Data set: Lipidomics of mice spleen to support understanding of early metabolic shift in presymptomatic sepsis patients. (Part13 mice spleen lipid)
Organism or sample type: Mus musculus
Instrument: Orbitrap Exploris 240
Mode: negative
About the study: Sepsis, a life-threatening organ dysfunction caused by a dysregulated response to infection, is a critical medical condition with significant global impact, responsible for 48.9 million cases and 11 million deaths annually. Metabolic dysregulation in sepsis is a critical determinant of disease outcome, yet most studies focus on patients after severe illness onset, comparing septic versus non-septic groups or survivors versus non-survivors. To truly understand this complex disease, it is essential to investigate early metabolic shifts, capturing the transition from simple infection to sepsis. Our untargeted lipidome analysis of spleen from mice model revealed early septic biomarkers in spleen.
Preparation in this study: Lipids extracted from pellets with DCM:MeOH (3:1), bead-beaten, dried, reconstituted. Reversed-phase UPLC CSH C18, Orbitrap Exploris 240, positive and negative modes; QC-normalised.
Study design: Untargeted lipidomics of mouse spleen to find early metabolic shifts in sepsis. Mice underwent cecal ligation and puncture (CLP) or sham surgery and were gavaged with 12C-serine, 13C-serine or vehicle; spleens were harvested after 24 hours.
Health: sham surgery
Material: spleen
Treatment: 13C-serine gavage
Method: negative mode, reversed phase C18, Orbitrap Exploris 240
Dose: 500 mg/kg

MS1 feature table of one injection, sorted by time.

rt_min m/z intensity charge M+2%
2.42 637.142 1.3e5 1 -
2.42 656.067 1.2e5 1 61
2.42 809.990 1.1e5 - -
2.43 670.028 3.9e5 1 71
2.43 660.000 2.7e5 1 98
2.47 229.874 1.3e5 - -
2.49 225.897 1.0e5 - -
2.51 547.092 2.3e5 1 -
2.54 419.180 5.5e5 1 -
2.56 205.840 4.1e5 - -
2.57 207.837 4.0e5 - -
2.59 607.059 2.7e5 1 27
2.59 625.984 1.0e5 1 61
2.60 615.955 1.1e5 1 95
2.62 255.822 1.8e5 - -
2.63 468.150 2.3e5 1 57
2.63 504.128 2.3e5 1 87
2.64 207.976 9.9e4 - -
2.66 341.049 2.6e5 - -
2.67 299.002 2.0e5 - -
2.67 204.974 1.4e5 - -
2.67 229.920 1.4e5 - -
2.68 465.304 7.2e5 1 3
2.68 671.099 1.4e5 1 39
2.68 209.834 1.4e5 - -
2.70 221.842 4.3e5 - -
2.70 217.866 1.8e5 - -
2.79 661.997 1.2e5 1 -
2.80 419.180 5.0e5 1 -
2.80 651.104 3.1e5 1 39
2.80 215.868 2.8e5 - -
2.80 670.028 2.2e5 1 79
2.80 257.819 1.7e5 - -
2.81 261.892 1.3e5 - -
2.82 219.845 6.6e5 - -
2.82 303.939 1.1e5 - -
2.84 228.960 1.0e5 - -
2.90 796.028 5.4e5 - -
2.90 742.052 4.6e5 - -
2.90 699.048 1.7e5 - -
2.90 812.034 1.6e5 - -
2.90 744.091 1.3e5 - -
2.91 769.995 8.3e5 1 -
2.91 773.990 6.5e5 1 29
2.91 732.022 4.4e5 - -
2.91 769.128 3.6e5 - -
2.91 741.134 3.1e5 1 -
2.91 767.053 3.0e5 - -
2.91 689.137 2.8e5 1 45
2.91 758.073 2.7e5 - -
2.91 698.128 2.3e5 - -
2.91 232.764 2.0e5 - -
2.91 752.081 1.8e5 1 -
2.91 234.761 1.3e5 - -
2.92 794.030 8.3e5 - -
2.92 757.025 6.8e5 1 -
2.92 775.104 6.2e5 1 51
2.92 298.047 6.1e5 - -
2.92 699.124 5.4e5 1 32
2.92 241.057 5.2e5 - -
2.92 635.151 5.1e5 1 34
2.92 738.083 3.7e5 - -
2.92 770.130 3.3e5 1 -
2.92 203.074 3.3e5 - -
2.92 225.025 2.8e5 - -
2.92 794.109 2.7e5 - -
2.92 750.041 2.5e5 1 -
2.92 768.053 2.4e5 - -
2.92 1270.229 2.1e5 1 -
2.92 1332.209 2.1e5 - -
2.92 793.001 1.9e5 - -
2.92 201.071 1.9e5 - -
2.92 227.495 1.8e5 - -
2.92 767.155 1.7e5 - -
2.92 700.051 1.7e5 - -
2.92 755.036 1.5e5 - -
2.92 421.226 1.2e5 - -
2.93 240.059 6.2e5 - -
2.93 224.028 4.2e5 - -
2.93 299.044 3.7e5 - -
2.93 804.058 3.4e5 1 72
2.93 680.158 3.3e5 - -
2.93 739.081 3.1e5 1 -
2.93 317.072 2.0e5 - -
2.93 701.047 1.9e5 - -
2.93 638.834 1.6e5 - -
2.93 813.034 1.5e5 - -
2.93 672.149 1.5e5 - -
2.93 321.904 1.5e5 - -
2.94 697.127 3.7e5 - -
2.94 733.023 3.0e5 - -
2.94 709.078 2.6e5 1 58
2.94 822.063 2.3e5 1 -
2.94 673.149 1.8e5 - -
2.94 780.026 1.2e5 - -
2.94 779.031 1.2e5 - -
2.94 778.028 1.1e5 - -
2.94 770.042 1.1e5 - -
2.95 772.992 6.4e5 - -
2.95 795.031 5.9e5 - -
